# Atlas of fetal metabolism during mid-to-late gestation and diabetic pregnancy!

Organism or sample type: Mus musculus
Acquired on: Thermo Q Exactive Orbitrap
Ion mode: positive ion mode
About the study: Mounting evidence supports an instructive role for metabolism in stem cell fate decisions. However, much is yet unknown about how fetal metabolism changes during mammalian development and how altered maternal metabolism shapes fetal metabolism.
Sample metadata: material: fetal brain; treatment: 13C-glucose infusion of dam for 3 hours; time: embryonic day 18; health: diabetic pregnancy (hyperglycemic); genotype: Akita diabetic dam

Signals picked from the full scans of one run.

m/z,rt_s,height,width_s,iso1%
405.1577,293,3.4e4,38,-
288.1912,293,2.8e4,16,-
150.0517,296,2.2e5,22,-
150.0769,296,2.2e5,22,-
187.1075,296,9.5e4,32,-
150.0663,296,7.7e4,31,-
388.1890,296,5.6e4,28,-
480.1747,296,3.5e4,28,-
227.0424,296,3.5e4,25,-
191.1022,296,3.5e4,25,-
252.1622,296,2.6e4,25,-
171.0761,296,2.4e4,22,-
439.1927,296,2.3e4,22,-
118.0927,299,2.0e5,32,-
341.1348,299,1.9e5,22,25
338.1371,299,1.3e5,22,24
102.0553,299,6.7e4,32,-
423.1824,299,5.4e4,79,-
502.1566,299,4.1e4,22,-
280.1383,299,3.8e4,38,-
392.1474,299,3.5e4,32,-
150.0381,302,2.3e5,19,-
150.0644,302,1.8e5,28,-
118.0657,302,1.2e5,38,-
205.0175,302,8.8e4,25,-
172.0601,302,8.1e4,31,-
393.1768,302,7.2e4,19,-
150.0846,302,7.0e4,12,-
354.1470,302,6.6e4,22,-
249.0603,302,6.2e4,22,-
495.1592,302,5.3e4,19,-
184.0637,302,3.7e4,32,-
188.1378,302,3.6e4,28,-
188.0013,302,3.3e4,25,-
310.1752,302,2.5e4,70,-
332.0956,302,2.4e4,25,-
144.0805,305,1.8e5,25,-
150.0792,305,1.5e5,28,-
159.0914,305,1.2e5,25,-
205.0650,305,9.3e4,25,-
205.0867,305,8.1e4,31,-
119.0161,305,7.1e4,25,-
205.1066,305,6.9e4,12,-
375.2016,305,6.7e4,22,-
431.1679,305,5.8e4,19,-
150.0454,305,3.4e4,16,-
205.0569,305,3.2e4,19,-
336.1917,305,3.0e4,22,-
146.0268,305,2.2e4,56,-
118.0505,308,1.8e5,16,-
372.1504,308,1.0e5,34,16
170.0598,308,9.2e4,25,-
136.0425,308,7.4e4,22,-
138.0371,308,7.1e4,19,-
206.0942,308,6.9e4,22,-
308.1597,308,6.7e4,28,-
106.0501,308,4.8e4,28,-
138.0592,308,4.0e4,25,-
336.1756,308,3.2e4,19,-
143.0724,308,2.8e4,22,-
151.1113,308,2.6e4,40,-
188.0999,308,2.5e4,19,-
171.0997,308,1.7e4,22,-
245.1602,312,1.7e5,28,11
205.1753,312,1.0e5,28,-
231.1700,312,5.4e4,34,-
201.0867,312,4.2e4,25,-
132.0655,312,4.1e4,41,-
261.1802,312,4.0e4,22,-
443.2278,312,3.8e4,25,-
224.1852,312,2.5e4,41,-
365.2061,312,1.7e4,31,-
315.1576,315,2.2e5,34,12
205.0819,315,1.7e5,28,12
213.1229,315,1.4e5,79,-
218.1132,315,8.6e4,28,-
138.0729,315,7.9e4,28,-
138.0980,315,7.3e4,25,-
147.0762,315,6.7e4,31,-
138.0110,315,5.8e4,25,-
114.0551,315,5.1e4,28,-
199.0631,315,4.8e4,28,-
138.0602,315,4.7e4,19,-
197.0583,315,3.8e4,44,-
380.1303,315,3.5e4,16,-
409.1720,315,3.2e4,13,-
129.0659,315,3.2e4,37,-
188.0971,315,3.1e4,22,-
168.0686,315,2.8e4,60,-
342.2015,315,2.5e4,37,-
308.1444,315,2.3e4,13,-
212.1181,315,2.1e4,28,-
456.1029,315,2.1e4,34,-
141.1132,315,2.1e4,38,-
406.1809,315,1.8e4,38,-
169.1220,315,1.7e4,47,-
350.1024,318,1.8e5,16,-
448.1816,318,1.7e5,19,21
512.1726,318,1.5e5,19,27
332.1459,318,1.3e5,19,-
146.0809,318,8.9e4,28,-
191.0548,318,8.6e4,25,-
232.1174,318,7.4e4,25,-
138.0130,318,6.8e4,16,-
327.0072,318,5.1e4,38,-
182.0480,318,4.1e4,16,-
184.0719,318,2.8e4,32,-
142.0861,318,2.7e4,41,-
208.0813,318,2.5e4,19,-
246.1333,318,2.4e4,38,-
244.1170,318,2.4e4,41,-
208.0919,318,2.2e4,16,-
200.9769,318,2.1e4,19,-
257.1237,318,1.9e4,28,-
176.0374,318,1.7e4,19,-
180.1018,318,1.2e4,22,-
218.0783,321,1.8e5,19,-
434.1210,321,1.6e5,25,19
212.0625,321,1.3e5,31,-
304.1149,321,1.2e5,19,-
401.0964,321,1.0e5,13,-
192.0500,321,8.0e4,28,-
261.1438,321,7.4e4,28,-
217.0678,321,7.1e4,25,-
245.0157,321,5.7e4,25,-
188.1278,321,5.4e4,35,-
266.1018,321,4.8e4,22,-
239.0077,321,4.5e4,25,-
301.0107,321,4.3e4,22,-
445.0602,321,4.3e4,16,-
279.0290,321,3.9e4,19,-
348.0658,321,3.8e4,25,-
260.0693,321,3.4e4,22,-
164.0665,321,3.2e4,59,-
295.1281,321,2.9e4,28,-
325.1599,321,2.7e4,16,-
322.0518,321,2.4e4,13,-
207.1237,321,2.1e4,44,-
429.2444,321,2.1e4,31,-
301.1498,321,2.0e4,16,-
228.2319,321,1.7e4,22,-
274.1390,321,1.7e4,19,-
203.1831,321,1.6e4,38,-
150.1122,321,1.3e4,16,-
222.0968,324,1.8e5,34,-
224.1125,324,1.7e5,35,-
217.1543,324,1.5e5,25,-
423.0782,324,1.3e5,19,-
212.1118,324,1.0e5,22,-
245.0894,324,7.3e4,19,-
466.1186,324,6.3e4,16,-
359.1835,324,4.0e4,25,-
348.1410,324,3.9e4,13,-
391.1811,324,3.3e4,12,-
477.1612,324,2.9e4,37,-
171.1376,324,2.6e4,22,-
191.1104,324,2.5e4,41,-
347.1554,324,2.5e4,28,-
371.1568,324,2.3e4,31,-
761.5859,324,2.0e4,28,-
104.0991,324,1.9e4,38,-
238.1279,324,1.9e4,16,-
201.0827,324,1.9e4,19,-
487.4624,324,1.6e4,12,-
284.2940,324,1.5e4,31,-
212.1279,327,1.8e5,53,-
212.0840,327,1.4e5,44,-
130.1254,327,1.1e5,12,-
312.1646,327,5.5e4,16,-
212.0522,327,4.3e4,65,-
386.1662,327,3.6e4,12,-
396.1076,327,2.9e4,12,-
113.0477,327,2.7e4,22,-
422.1036,327,2.6e4,12,-
166.1072,327,2.1e4,41,-
408.1076,327,1.8e4,16,-
148.1160,327,1.7e4,12,-
216.0298,327,1.5e4,16,-
421.1994,327,1.4e4,28,-
204.0864,330,1.5e5,38,-
334.1753,330,9.2e4,16,-
339.1754,330,7.4e4,22,-
398.1659,330,7.1e4,19,-
130.0647,330,4.1e4,19,-
254.1240,330,3.2e4,22,-
404.9843,330,2.7e4,28,-
162.0217,330,2.7e4,38,-
112.0374,330,2.6e4,25,-
104.0593,330,2.3e4,38,-
434.1054,330,1.8e4,19,-
104.0431,330,1.7e4,34,-
212.0598,333,1.5e5,37,-
212.1766,333,1.4e5,38,-
118.1026,333,1.2e5,19,-
356.2171,333,1.2e5,25,-
304.1496,333,1.2e5,22,14
238.0739,333,1.0e5,25,-
292.1495,333,8.3e4,22,-
158.0446,333,6.4e4,22,-
244.0486,333,4.6e4,22,-
244.1314,333,4.3e4,22,-
266.1234,333,3.7e4,31,-
212.0735,333,3.3e4,34,-
353.1911,333,3.1e4,19,-
288.2021,333,2.8e4,40,-
198.1234,333,2.2e4,41,-
128.0707,333,1.5e4,31,-
130.0913,336,2.1e5,22,-
130.0899,336,1.7e5,31,-
351.1753,336,1.3e5,19,-
368.2170,336,9.7e4,25,25
395.1412,336,7.1e4,19,-
244.1102,336,7.1e4,25,-
159.1126,336,5.7e4,137,-
282.0480,336,4.8e4,34,-
197.0531,336,3.5e4,22,-
196.0966,336,3.2e4,22,-
352.1702,336,3.1e4,13,-
284.0886,336,3.0e4,13,-
500.2955,336,2.5e4,22,-
235.1648,336,2.3e4,13,-
193.1334,336,2.0e4,41,-
162.0499,336,1.8e4,13,-
442.2533,336,1.5e4,13,-
281.1350,340,2.1e5,22,-
267.0582,340,2.1e5,28,12
118.1039,340,1.6e5,16,-
130.1053,340,1.4e5,19,-
131.0834,340,1.3e5,25,-
300.1910,340,1.2e5,19,-
259.1646,340,1.1e5,19,-
130.0927,340,8.3e4,16,-
130.0656,340,7.0e4,19,-
269.1348,340,5.5e4,16,-
319.1128,340,5.1e4,19,-
176.1278,340,5.0e4,31,-
364.1704,340,4.7e4,13,-
212.1359,340,4.5e4,22,-
119.0925,340,4.5e4,16,-
155.0101,340,4.3e4,22,-
245.0763,340,3.9e4,28,-
378.1322,340,3.8e4,31,-
116.1435,340,3.5e4,19,-
186.0759,340,3.1e4,41,-
457.1887,340,2.9e4,19,-
235.0920,340,2.9e4,16,-
192.1227,340,2.7e4,16,-
212.0781,340,2.7e4,25,-
164.0737,340,2.6e4,19,-
196.0633,340,2.4e4,16,-
272.0888,340,2.3e4,13,-
124.0969,340,2.1e4,31,-
72.0652,340,1.6e4,16,-
112.0197,340,1.4e4,25,-
118.1189,343,1.4e5,16,-
194.1020,343,9.9e4,41,-
212.1330,343,5.8e4,47,-
240.1085,343,4.0e4,25,-
216.1228,343,4.0e4,28,-
410.2248,343,3.3e4,13,-
177.0867,343,2.9e4,19,-
200.1213,343,2.6e4,19,-
283.0320,343,2.2e4,16,-
208.0633,343,2.1e4,19,-
133.0792,343,1.8e4,31,-
145.0969,343,1.5e4,34,-
223.0743,343,1.3e4,19,-
359.1553,346,2.4e5,15,-
152.0679,346,1.3e5,22,-
316.1150,346,7.5e4,15,-
786.1596,346,5.1e4,22,-
215.1386,346,4.6e4,56,-
257.0739,346,3.8e4,28,-
478.1452,346,3.1e4,22,-
209.0686,346,2.2e4,22,-
267.1193,349,1.5e5,18,-
381.1793,349,5.5e4,22,-
267.1310,349,3.3e4,12,-
190.0496,349,2.6e4,37,-
160.0966,352,1.7e5,43,-
165.0535,352,1.5e5,18,-
354.2014,352,1.5e5,37,29
498.2783,352,7.7e4,21,-
253.1155,352,7.5e4,24,-
337.1598,352,6.5e4,28,-
160.0343,352,6.3e4,28,-
174.0384,352,5.8e4,25,-
330.1683,352,4.5e4,59,-
382.1821,352,3.0e4,12,-
434.1755,352,2.8e4,22,-
70.0720,352,2.7e4,24,-
206.0664,352,2.1e4,47,-
117.1069,355,2.3e5,28,-
232.1316,355,1.8e5,15,-
171.0894,355,5.3e4,22,-
170.0676,355,5.1e4,31,-
170.1162,355,5.0e4,22,-
170.0334,355,4.6e4,28,-
170.1497,355,4.1e4,22,-
286.1754,358,1.1e5,37,-
212.1781,358,9.0e4,31,-
154.0262,358,7.8e4,24,-
212.1080,358,5.7e4,50,-
235.1468,358,4.2e4,21,-
170.1520,358,3.3e4,19,-
196.0799,358,3.1e4,25,-
116.0510,361,1.8e5,31,-
147.0438,361,1.6e5,25,-
119.0491,361,1.4e5,22,-
219.1335,361,1.3e5,34,-
309.1468,361,1.2e5,28,-
157.0969,361,7.1e4,46,-
399.1609,361,5.8e4,18,-
244.1285,361,5.6e4,18,-
211.1050,361,5.4e4,18,-
174.1486,361,5.2e4,44,-
284.1708,361,3.6e4,21,-
163.0534,361,3.3e4,59,-
97.9917,361,3.1e4,25,-
284.0981,364,1.8e5,28,-
158.0922,364,1.7e5,21,-
182.1071,364,1.1e5,18,-
123.0441,364,1.1e5,25,-
182.1460,364,1.0e5,31,-
116.0966,364,7.9e4,22,-
369.2116,364,6.2e4,28,-
433.3301,364,5.7e4,308,-
90.0918,364,2.8e4,87,-
313.1512,367,2.0e5,19,-
297.1438,367,1.8e5,21,-
226.0445,367,1.5e5,21,-
220.0366,367,1.1e5,25,-
254.1231,367,1.0e5,22,-
371.1121,367,9.8e4,25,-
306.0802,367,9.5e4,22,-
144.0653,367,6.8e4,34,-
363.1538,367,6.4e4,22,-
155.0425,367,4.7e4,22,-
174.0329,367,3.9e4,31,-
233.1490,367,2.9e4,46,-
160.1536,371,2.4e5,28,-
160.1880,371,2.3e5,12,-
350.1005,371,1.8e5,22,-
160.1391,371,1.7e5,22,-
146.1639,371,9.3e4,25,-
372.0823,371,6.6e4,22,-
112.0871,371,6.0e4,182,-
276.0654,371,5.8e4,22,-
161.1302,374,1.5e5,22,-
162.0948,374,1.3e5,19,-
182.0159,374,1.2e5,28,-
160.1600,374,9.9e4,22,-
188.0348,374,9.7e4,22,-
160.1211,374,6.8e4,22,-
160.1470,374,6.4e4,12,-
237.1956,374,3.2e4,56,-
85.0272,374,3.0e4,15,-
146.0979,377,1.0e5,25,-
146.0705,377,9.7e4,19,-
182.1090,377,7.5e4,22,-
234.1331,377,4.5e4,47,-
379.1696,377,3.0e4,25,-
393.1677,380,1.4e5,34,-
213.0633,380,1.4e5,19,-
160.1421,380,1.1e5,15,-
163.1694,380,1.0e5,22,-
175.1685,380,9.1e4,15,-
175.0456,380,6.5e4,22,-
175.1315,380,6.1e4,22,-
175.0574,380,5.7e4,28,-
217.1066,380,3.9e4,44,-
274.1867,380,3.2e4,19,-
445.1634,380,3.2e4,59,-
212.1308,383,1.1e5,41,-
146.1650,383,1.0e5,50,-
150.0758,383,7.4e4,28,-
247.1285,383,6.5e4,22,-
386.1944,383,5.0e4,16,-
276.1436,383,4.3e4,19,-
102.0917,383,4.1e4,37,-
112.0758,383,4.0e4,28,-
364.1163,383,3.5e4,15,-
220.0811,383,3.2e4,22,-
206.1020,383,2.8e4,31,-
145.0494,386,8.0e4,25,-
144.1017,386,7.6e4,28,-
596.2148,386,7.5e4,16,-
270.1191,386,6.3e4,22,-
129.0658,386,6.2e4,25,-
176.1047,386,5.8e4,19,-
146.9802,386,5.3e4,22,-
146.1354,386,5.0e4,25,-
116.1435,386,4.8e4,16,-
147.0222,386,3.3e4,22,-
127.0390,386,2.7e4,19,-
219.0262,389,1.0e5,22,-
209.0725,389,9.0e4,19,-
206.0625,389,8.2e4,22,-
279.1180,389,7.7e4,22,-
160.0606,389,5.5e4,19,-
